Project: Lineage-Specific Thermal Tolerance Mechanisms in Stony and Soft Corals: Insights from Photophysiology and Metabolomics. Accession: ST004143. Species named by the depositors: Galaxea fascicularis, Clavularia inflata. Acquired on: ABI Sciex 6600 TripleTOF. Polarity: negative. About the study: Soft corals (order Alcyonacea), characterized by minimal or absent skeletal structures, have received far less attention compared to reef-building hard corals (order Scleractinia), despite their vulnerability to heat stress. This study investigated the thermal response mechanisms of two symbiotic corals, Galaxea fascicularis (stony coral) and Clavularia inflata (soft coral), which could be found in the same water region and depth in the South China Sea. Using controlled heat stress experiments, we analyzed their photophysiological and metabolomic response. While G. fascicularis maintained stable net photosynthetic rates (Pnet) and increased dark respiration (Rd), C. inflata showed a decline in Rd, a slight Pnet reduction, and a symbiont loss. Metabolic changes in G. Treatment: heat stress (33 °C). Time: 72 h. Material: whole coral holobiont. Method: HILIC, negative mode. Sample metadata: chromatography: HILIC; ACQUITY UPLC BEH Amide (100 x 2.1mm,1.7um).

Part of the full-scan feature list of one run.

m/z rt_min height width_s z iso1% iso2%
890.689 5.46 2.3e3 5 - - -
296.890 5.47 3.5e4 7 - - -
490.855 5.47 3.5e4 5 1 12 68
252.892 5.47 3.4e4 8 1 4 29
336.823 5.47 2.9e4 8 - - -
434.800 5.47 2.8e4 8 1 8 -
532.778 5.47 2.2e4 7 1 12 -
396.845 5.47 1.6e4 7 - - -
436.778 5.47 1.6e4 10 1 7 -
534.759 5.47 1.6e4 8 1 10 -
298.863 5.47 1.5e4 10 - - -
632.736 5.47 1.4e4 7 - - -
730.716 5.47 1.1e4 5 1 15 -
212.957 5.47 9.7e3 7 - - -
634.716 5.47 9.5e3 7 - - -
494.827 5.47 8.9e3 7 - - -
536.737 5.47 8.6e3 10 - - -
732.693 5.47 7.9e3 7 1 14 -
398.824 5.47 6.5e3 9 - - -
636.695 5.47 5.5e3 8 - - -
830.673 5.47 5.5e3 5 - - -
977.479 5.47 5.5e3 5 1 47 -
788.754 5.47 5.3e3 5 - - -
594.781 5.47 4.1e3 6 - - -
832.650 5.47 4.0e3 6 - - -
588.755 5.47 4.0e3 7 - - -
926.671 5.47 3.9e3 3 - - -
744.773 5.47 3.6e3 5 - - -
376.905 5.47 3.3e3 7 - - -
591.824 5.47 3.3e3 7 - - -
924.684 5.47 3.1e3 6 - - -
736.655 5.47 3.0e3 7 - - -
496.804 5.47 3.0e3 6 - - -
772.631 5.47 3.0e3 7 - - -
648.847 5.47 2.8e3 5 - - -
834.630 5.47 2.5e3 7 - - -
868.619 5.47 2.5e3 7 - - -
196.925 5.49 1.2e4 10 - - -
572.714 5.49 1.1e4 8 1 12 -
488.780 5.49 8.9e3 8 - - -
670.691 5.49 8.9e3 7 - - -
586.755 5.49 8.1e3 6 - - -
270.145 5.49 8.0e3 5 1 15 -
672.672 5.49 6.9e3 8 - - -
674.653 5.49 4.4e3 8 - - -
610.660 5.49 4.1e3 8 - - -
708.637 5.49 3.6e3 8 - - -
712.611 5.49 3.3e3 7 - - -
810.584 5.49 3.1e3 7 - - -
169.061 5.49 2.5e3 6 - - -
238.859 5.50 2.0e4 11 - - -
374.772 5.50 1.3e4 10 - - -
292.827 5.50 1.2e4 11 - - -
390.803 5.50 1.2e4 10 - - -
474.738 5.50 1.1e4 9 - - -
472.749 5.50 1.1e4 10 1 7 -
338.816 5.50 6.6e3 10 - - -
376.770 5.50 5.6e3 10 - - -
512.683 5.50 5.4e3 10 - - -
612.652 5.50 4.7e3 8 - - -
430.738 5.50 4.3e3 10 - - -
151.051 5.50 4.2e3 6 - - -
528.714 5.50 4.0e3 8 - - -
476.730 5.50 3.3e3 10 - - -
278.929 5.50 3.3e3 8 - - -
294.826 5.50 3.1e3 11 - - -
514.682 5.50 2.9e3 7 - - -
750.563 5.50 2.4e3 9 - - -
116.959 5.51 9.0e3 15 - - -
245.043 5.51 6.1e3 3 - - -
154.915 5.51 5.2e3 13 - - -
300.859 5.51 2.7e3 11 - - -
198.905 5.52 7.5e3 13 - - -
301.139 5.53 4.4e3 4 - - -
626.350 5.53 2.9e3 3 1 40 -
320.838 5.53 2.9e3 7 - - -
318.863 5.53 2.9e3 13 - - -
975.465 5.53 2.5e3 4 1 37 -
715.239 5.54 3.2e3 3 - - -
685.159 5.55 2.9e4 4 1 22 13
220.887 5.55 7.0e3 7 - - -
745.180 5.55 6.5e3 4 1 27 -
237.061 5.55 5.8e3 4 - - -
783.135 5.55 5.3e3 4 1 26 22
175.072 5.55 4.9e3 5 - - -
293.114 5.55 4.9e3 5 1 11 -
723.113 5.55 2.7e3 4 - - -
763.261 5.56 1.6e4 3 1 29 -
625.138 5.56 7.8e3 4 1 21 -
669.180 5.56 2.9e3 3 - - -
650.177 5.57 2.5e4 3 1 22 5
723.218 5.57 6.8e3 4 1 27 -
661.182 5.57 4.9e3 3 - - -
367.209 5.58 4.3e3 6 - - -
741.252 5.58 3.7e3 3 1 46 -
733.251 5.58 3.3e3 4 - - -
637.258 5.58 2.9e3 3 - - -
570.286 5.58 2.6e3 2 - - -
135.030 5.59 1.2e4 24 1 4 4
179.055 5.59 1.0e4 8 - - -
485.306 5.59 6.6e3 3 1 22 -
396.125 5.59 4.0e3 12 - - -
209.066 5.59 3.5e3 6 - - -
211.029 5.59 3.4e3 23 - - -
652.312 5.59 2.5e3 4 - - -
209.033 5.60 5.5e3 3 - - -
251.043 5.60 3.9e3 4 - - -
154.063 5.60 3.3e3 11 - - -
345.095 5.60 2.7e3 3 - - -
153.066 5.61 1.5e4 4 - - -
718.251 5.61 1.3e4 4 1 24 8
539.327 5.61 3.8e3 5 1 16 -
515.318 5.62 3.3e4 6 1 27 3
483.192 5.62 1.2e4 4 - - -
322.091 5.62 7.5e3 4 - - -
306.117 5.62 5.3e3 4 - - -
500.208 5.62 3.8e3 3 - - -
228.035 5.62 3.4e3 4 - - -
216.098 5.62 3.1e3 3 - - -
201.087 5.62 2.8e3 4 - - -
235.070 5.62 2.7e3 4 - - -
295.077 5.62 2.4e3 3 - - -
88.040 5.63 2.8e4 4 1 3 -
299.087 5.63 2.6e4 4 - - -
130.061 5.63 2.3e4 4 1 4 -
168.018 5.63 8.5e3 4 - - -
301.089 5.63 4.5e3 4 - - -
239.076 5.63 4.0e3 6 - - -
212.057 5.63 3.8e3 6 - - -
257.068 5.63 3.2e3 4 - - -
241.090 5.64 4.5e3 3 - - -
352.125 5.64 3.1e3 6 1 21 -
394.160 5.64 2.4e3 3 - - -
152.042 5.65 6.1e3 4 - - -
667.413 5.65 3.7e3 4 1 38 -
404.177 5.65 3.1e3 4 1 18 -
227.103 5.65 3.0e3 4 - - -
128.035 5.65 3.0e3 7 - - -
415.118 5.65 2.7e3 6 - - -
713.418 5.65 2.5e3 4 - - -
450.196 5.65 2.4e3 4 - - -
640.399 5.65 2.4e3 4 - - -
290.070 5.66 7.6e3 3 1 15 -
148.007 5.66 4.9e3 3 - - -
436.156 5.66 4.1e3 5 - - -
397.010 5.66 3.8e3 3 - - -
241.118 5.66 2.8e3 6 - - -
600.369 5.66 2.5e3 9 - - -
259.130 5.67 2.7e4 4 1 13 -
165.019 5.67 2.5e4 4 - - -
121.029 5.67 1.5e4 4 1 7 -
142.087 5.67 4.0e3 4 - - -
309.023 5.67 3.0e3 4 - - -
131.046 5.67 2.6e3 4 - - -
60.993 5.69 6.6e3 25 - - -
495.183 5.69 2.8e3 4 - - -
61.989 5.70 1.1e4 19 - - -
250.144 5.70 2.3e3 62 1 19 -
372.188 5.71 4.6e3 3 - - -
285.028 5.71 2.6e3 6 - - -
227.049 5.72 1.6e4 4 1 13 3
245.059 5.72 1.6e4 3 1 13 -
152.036 5.72 6.1e3 4 1 9 -
489.229 5.72 2.6e3 4 1 34 -
187.108 5.74 2.9e4 5 1 10 -
195.050 5.74 1.5e4 15 - - -
241.094 5.74 3.1e3 3 - - -
232.093 5.74 2.7e3 3 - - -
157.061 5.75 3.0e4 4 1 7 -
74.025 5.75 3.3e3 7 - - -
160.097 5.75 2.6e3 4 - - -
192.087 5.75 2.5e3 3 - - -
190.108 5.75 2.4e3 2 - - -
118.051 5.76 1.7e4 6 1 4 -
146.082 5.76 1.2e4 4 1 6 -
220.118 5.76 1.1e4 4 1 9 -
259.091 5.76 6.9e3 4 - - -
222.098 5.76 4.9e3 4 - - -
101.024 5.76 2.6e3 4 - - -
225.098 5.77 6.6e3 4 - - -
186.088 5.78 1.1e4 4 - - -
168.077 5.78 3.1e3 4 - - -
365.134 5.79 5.7e3 7 1 31 -
248.077 5.79 2.8e3 3 - - -
442.154 5.79 2.6e3 5 - - -
93.045 5.79 2.4e3 4 - - -
137.035 5.79 2.4e3 5 - - -
421.171 5.80 2.7e4 4 1 23 -
258.182 5.80 7.0e3 6 1 12 -
407.156 5.80 4.5e3 3 1 16 -
438.209 5.80 4.3e3 4 1 21 31
149.072 5.82 1.8e4 4 1 9 -
509.183 5.82 1.2e4 3 1 28 -
225.088 5.82 1.1e4 4 1 11 -
325.099 5.82 6.0e3 6 - - -
161.056 5.82 5.0e3 4 - - -
328.075 5.82 4.9e3 4 1 14 -
167.082 5.82 4.9e3 4 - - -
160.061 5.82 4.0e3 8 - - -
487.204 5.82 3.8e3 3 - - -
